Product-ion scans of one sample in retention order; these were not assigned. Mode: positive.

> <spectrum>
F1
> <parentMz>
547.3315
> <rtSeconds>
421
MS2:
  263.0470	53
  315.1800	9
  319.1111	28
  327.1809	9
  375.1710	99
  376.1866	14
  431.2345	24
  487.2957	100
  488.3025	42
  509.2785	24

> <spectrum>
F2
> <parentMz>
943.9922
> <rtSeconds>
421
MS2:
  250.0243	9
  431.2267	17
  500.5954	9
  531.2390	8
  561.2983	17
  652.2490	14
  657.2230	15
  795.8853	9
  942.2223	11
  943.9944	100

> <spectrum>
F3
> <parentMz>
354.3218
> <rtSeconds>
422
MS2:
  155.1110	17
  179.0683	26
  228.9887	12
  231.1454	17
  310.0173	16
  311.1939	24
  313.2875	35
  331.3066	70
  332.2955	18
  354.3167	100

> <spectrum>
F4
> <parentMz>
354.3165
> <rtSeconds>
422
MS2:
  117.0761	82
  230.1406	65
  235.9712	63
  266.1522	60
  272.0106	45
  294.2890	87
  326.9945	45
  331.3051	100
  332.2988	52
  333.2975	49

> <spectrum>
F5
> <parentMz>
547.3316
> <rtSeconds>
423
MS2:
  114.1043	19
  263.0435	27
  319.1093	26
  320.1149	18
  375.1731	100
  376.1754	22
  431.2391	51
  487.2880	82
  488.3026	33
  509.2749	49

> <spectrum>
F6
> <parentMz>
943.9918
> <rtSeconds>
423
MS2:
  384.8902	14
  397.1305	11
  516.5778	15
  594.0887	8
  609.3284	8
  614.9238	11
  643.6625	7
  858.6310	7
  911.4655	8
  943.9847	100

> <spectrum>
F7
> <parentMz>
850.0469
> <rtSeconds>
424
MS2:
  440.8771	9
  452.9546	11
  460.0162	10
  494.9651	9
  655.9828	17
  675.9933	17
  676.9919	9
  808.0043	100
  809.0149	9
  850.0527	55

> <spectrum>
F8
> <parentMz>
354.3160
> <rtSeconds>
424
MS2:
  117.0760	67
  216.9281	62
  273.0348	55
  320.1092	57
  331.3106	100
  338.2934	63
  349.3186	23
  354.3184	45

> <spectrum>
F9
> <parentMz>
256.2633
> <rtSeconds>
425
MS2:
  89.0612	12
  107.0864	13
  196.1782	7
  200.1969	6
  215.1989	5
  252.9059	12
  256.2672	100

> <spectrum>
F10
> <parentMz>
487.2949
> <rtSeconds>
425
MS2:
  263.0493	63
  286.9079	22
  319.1117	52
  375.1760	84
  376.1848	34
  393.1981	19
  431.2281	73
  432.2312	19
  485.1101	86
  487.2916	100

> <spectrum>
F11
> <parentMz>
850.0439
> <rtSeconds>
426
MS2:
  317.9338	8
  357.1374	8
  429.9608	8
  469.9623	8
  563.9634	8
  583.9927	10
  675.9774	22
  808.0001	100
  809.0045	16
  850.0504	46

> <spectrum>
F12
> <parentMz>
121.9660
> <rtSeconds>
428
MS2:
  120.9630	12
  121.9655	100
  122.0736	29
  122.0987	20

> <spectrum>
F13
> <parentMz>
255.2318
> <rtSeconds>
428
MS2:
  109.0981	35
  141.0858	8
  167.1409	33
  182.1668	34
  190.0035	44
  219.2055	22
  227.0924	14
  237.1139	36
  237.2210	100
  239.1765	11

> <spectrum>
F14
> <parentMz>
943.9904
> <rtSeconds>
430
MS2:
  197.0378	12
  213.9118	7
  271.9603	8
  646.8261	8
  803.3820	5
  824.1085	7
  940.8629	7
  943.9798	100

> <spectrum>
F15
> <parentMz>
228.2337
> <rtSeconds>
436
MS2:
  227.0970	21
  228.1967	5
  228.2340	100

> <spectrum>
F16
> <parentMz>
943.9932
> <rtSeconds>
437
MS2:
  252.9355	14
  337.1110	9
  553.1620	8
  593.4172	22
  738.9880	9
  765.5314	8
  873.5330	4
  900.4232	9
  939.5551	13
  943.9910	100

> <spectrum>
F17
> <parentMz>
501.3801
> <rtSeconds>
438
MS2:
  176.9860	10
  498.2950	5
  501.3777	100

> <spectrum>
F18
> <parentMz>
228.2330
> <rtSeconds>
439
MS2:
  103.0474	8
  125.1332	6
  139.1522	4
  158.9607	10
  210.2375	9
  211.1679	6
  228.2350	100

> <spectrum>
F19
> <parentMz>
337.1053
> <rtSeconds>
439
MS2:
  107.9632	10
  296.2103	6
  335.1838	17
  335.3020	5
  337.1050	100

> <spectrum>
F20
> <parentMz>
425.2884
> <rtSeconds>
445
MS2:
  184.9486	1
  251.0921	1
  301.1349	1
  361.1759	1
  378.1144	1
  385.1823	1
  422.3455	1
  423.2883	1
  423.3947	2
  425.2884	100

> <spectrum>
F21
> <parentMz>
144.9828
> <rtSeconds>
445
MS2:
  103.9553	13
  121.9656	98
  123.9632	3
  131.9603	16
  144.9813	100

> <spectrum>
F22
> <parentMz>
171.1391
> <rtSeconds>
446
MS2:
  156.9920	5
  171.1389	100

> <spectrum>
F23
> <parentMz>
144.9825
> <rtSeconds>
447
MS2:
  103.9577	10
  121.9676	100
  123.9637	3
  131.9633	11
  144.9849	100

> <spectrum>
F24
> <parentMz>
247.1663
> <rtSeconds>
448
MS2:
  107.9709	12
  124.0898	100
  125.0918	33
  165.1111	13
  190.0922	16

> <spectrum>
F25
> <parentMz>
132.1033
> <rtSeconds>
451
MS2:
  103.9587	12
  111.0194	10
  121.9671	100
  132.1043	31

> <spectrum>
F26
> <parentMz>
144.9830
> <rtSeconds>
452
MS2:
  103.9544	8
  104.9581	2
  121.9661	96
  122.0969	2
  122.1459	1
  122.9657	2
  131.9626	10
  132.9619	1
  144.9811	100

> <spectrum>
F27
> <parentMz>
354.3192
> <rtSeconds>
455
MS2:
  95.0130	18
  167.1311	23
  232.0634	12
  236.1358	11
  295.1559	13
  313.1853	16
  313.3029	15
  314.2893	23
  331.3009	100
  332.3125	49

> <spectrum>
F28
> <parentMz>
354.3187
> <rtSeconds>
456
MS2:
  118.0732	23
  165.0506	16
  209.0769	17
  230.1493	32
  239.1316	17
  313.2951	31
  331.3047	100
  332.3040	40
  349.3087	25
  354.3172	42

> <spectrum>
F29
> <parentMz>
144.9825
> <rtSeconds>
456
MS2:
  100.0818	1
  103.9556	5
  121.9668	98
  122.9700	5
  123.9654	2
  131.9619	10
  144.9830	100

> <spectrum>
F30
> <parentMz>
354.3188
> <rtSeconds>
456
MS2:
  101.0417	15
  176.9864	18
  241.0944	17
  263.0148	18
  296.2903	16
  313.2968	35
  331.3044	97
  332.3036	23
  333.2988	22
  354.3182	100

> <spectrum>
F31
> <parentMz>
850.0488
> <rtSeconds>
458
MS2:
  249.9168	16
  431.9469	15
  561.9587	14
  655.9774	17
  675.9529	22
  675.9971	18
  808.0141	100
  809.0004	17
  810.0228	16
  850.0388	54

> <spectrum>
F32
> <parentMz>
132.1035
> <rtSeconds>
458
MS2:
  86.0969	38
  98.9465	15
  104.8505	5
  121.9334	11
  121.9676	100

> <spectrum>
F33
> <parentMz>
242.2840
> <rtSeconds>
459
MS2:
  223.2092	11
  242.2831	100

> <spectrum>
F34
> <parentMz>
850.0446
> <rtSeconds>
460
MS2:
  180.9817	7
  320.9173	9
  359.9489	6
  523.9459	14
  544.9722	6
  675.9814	11
  791.0673	8
  808.0032	100
  808.9982	27
  850.0474	54

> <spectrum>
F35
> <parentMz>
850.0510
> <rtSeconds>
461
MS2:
  242.1664	12
  353.9601	13
  563.9569	20
  596.2980	13
  676.0007	18
  677.0038	12
  807.9781	76
  808.0214	100
  808.0822	20
  808.9778	15

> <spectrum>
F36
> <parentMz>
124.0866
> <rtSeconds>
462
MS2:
  105.9434	5
  124.0854	100

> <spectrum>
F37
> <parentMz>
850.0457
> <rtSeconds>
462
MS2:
  161.0368	10
  245.9322	9
  451.9369	8
  471.9627	8
  563.9722	8
  655.9866	8
  675.9810	10
  807.9856	100
  808.9990	19
  850.0440	41

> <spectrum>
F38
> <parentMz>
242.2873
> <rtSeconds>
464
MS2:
  149.1339	9
  198.9614	6
  199.1812	8
  199.9709	8
  226.1768	4
  242.2851	100

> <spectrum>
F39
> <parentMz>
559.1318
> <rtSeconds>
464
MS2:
  300.0779	83
  308.0038	64
  372.0900	100
  373.0792	64
  385.2172	86
  388.0801	95
  438.2971	62
  445.2715	77
  515.3193	59
  523.3436	81

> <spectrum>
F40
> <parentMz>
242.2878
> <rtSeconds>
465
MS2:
  185.8923	96
  206.1923	100

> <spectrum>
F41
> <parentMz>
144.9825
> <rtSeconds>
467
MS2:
  103.9553	4
  104.9638	2
  121.9645	89
  122.9792	6
  123.9552	3
  123.9827	3
  131.9584	15
  144.9805	100

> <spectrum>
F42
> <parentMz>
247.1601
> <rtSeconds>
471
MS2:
  95.0922	12
  107.0814	11
  124.0836	91
  124.1015	45
  125.1170	19
  206.1610	20
  228.1348	12
  247.1636	100

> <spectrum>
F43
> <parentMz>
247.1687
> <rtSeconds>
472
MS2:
  124.0852	100
  125.0892	39
  189.0235	10
  190.0053	14
  206.1304	19
  230.1433	11
  245.1669	11

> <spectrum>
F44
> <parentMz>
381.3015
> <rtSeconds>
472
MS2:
  193.0831	100
  379.2211	23

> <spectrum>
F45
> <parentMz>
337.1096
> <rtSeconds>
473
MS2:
  138.1362	10
  190.9574	9
  335.1850	6
  337.1083	100

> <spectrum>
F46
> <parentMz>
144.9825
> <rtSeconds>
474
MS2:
  103.9581	19
  105.9540	2
  118.9820	2
  121.9685	100
  124.9475	1
  131.9651	15
  144.9854	86

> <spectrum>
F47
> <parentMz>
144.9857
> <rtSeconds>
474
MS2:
  103.9576	14
  120.9623	1
  121.9676	100
  122.9769	1
  123.9692	2
  131.9643	15
  132.9666	1
  144.9837	100

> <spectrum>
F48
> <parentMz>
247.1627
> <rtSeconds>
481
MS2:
  107.9726	6
  124.0859	100
  125.0929	8
  165.1173	11
  188.0742	13
  189.1059	8
  210.1541	8
  219.9070	9

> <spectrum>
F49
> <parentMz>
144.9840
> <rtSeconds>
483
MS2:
  103.9535	8
  121.9673	97
  122.0679	1
  122.9788	3
  123.8528	1
  123.9706	2
  131.9588	14
  133.9651	1
  144.9856	100

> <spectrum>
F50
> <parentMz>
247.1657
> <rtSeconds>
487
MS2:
  124.0927	100
  125.0970	15
  191.0388	11

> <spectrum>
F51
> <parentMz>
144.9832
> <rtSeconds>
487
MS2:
  103.9573	7
  121.9692	87
  122.9689	1
  123.9667	2
  131.9643	11
  144.9848	100

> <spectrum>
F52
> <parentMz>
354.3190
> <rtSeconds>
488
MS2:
  77.0066	12
  99.0609	12
  127.0536	12
  211.0988	10
  296.2740	9
  313.2839	26
  314.2867	13
  331.3009	70
  349.3074	15
  354.3170	100

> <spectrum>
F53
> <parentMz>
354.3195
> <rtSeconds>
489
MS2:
  117.0686	10
  147.0850	12
  195.1271	10
  257.1140	10
  313.3055	7
  331.3017	100
  332.3056	9
  333.2991	8
  350.3069	9
  354.3162	93

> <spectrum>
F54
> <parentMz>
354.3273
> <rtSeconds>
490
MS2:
  101.0464	16
  234.1873	22
  269.2191	17
  293.2473	14
  327.1717	20
  331.3049	100
  332.3058	21
  333.3086	18
  336.2960	14
  337.2293	13

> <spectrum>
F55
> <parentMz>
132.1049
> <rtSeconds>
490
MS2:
  121.9657	100
  122.9675	19
  124.3709	4

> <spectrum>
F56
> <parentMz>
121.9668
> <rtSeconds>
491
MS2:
  80.9351	6
  93.9056	2
  100.9447	4
  103.9537	12
  108.9382	6
  121.9660	100

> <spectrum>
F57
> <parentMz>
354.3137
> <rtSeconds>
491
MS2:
  95.0081	15
  97.1086	18
  112.0623	22
  147.0926	25
  247.2210	15
  279.1627	18
  331.2804	65
  331.3141	53
  332.2954	24
  354.3107	100

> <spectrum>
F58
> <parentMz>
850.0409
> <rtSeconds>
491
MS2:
  299.9456	14
  523.9985	10
  544.0283	11
  635.9592	12
  655.9839	14
  806.5652	10
  808.0212	100
  808.9633	11
  809.9941	9
  850.0431	54

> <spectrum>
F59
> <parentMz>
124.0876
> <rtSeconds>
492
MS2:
  83.0520	75
  115.9694	100

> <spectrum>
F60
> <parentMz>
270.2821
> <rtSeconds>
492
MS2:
  109.1036	58
  127.1114	28
  176.1534	100
  229.2368	52
  233.2106	57
  245.8993	61
  253.2750	44

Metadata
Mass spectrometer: maXis
Study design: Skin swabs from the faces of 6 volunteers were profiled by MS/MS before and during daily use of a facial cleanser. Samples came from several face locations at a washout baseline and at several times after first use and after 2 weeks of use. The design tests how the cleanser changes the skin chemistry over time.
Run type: blank
Title: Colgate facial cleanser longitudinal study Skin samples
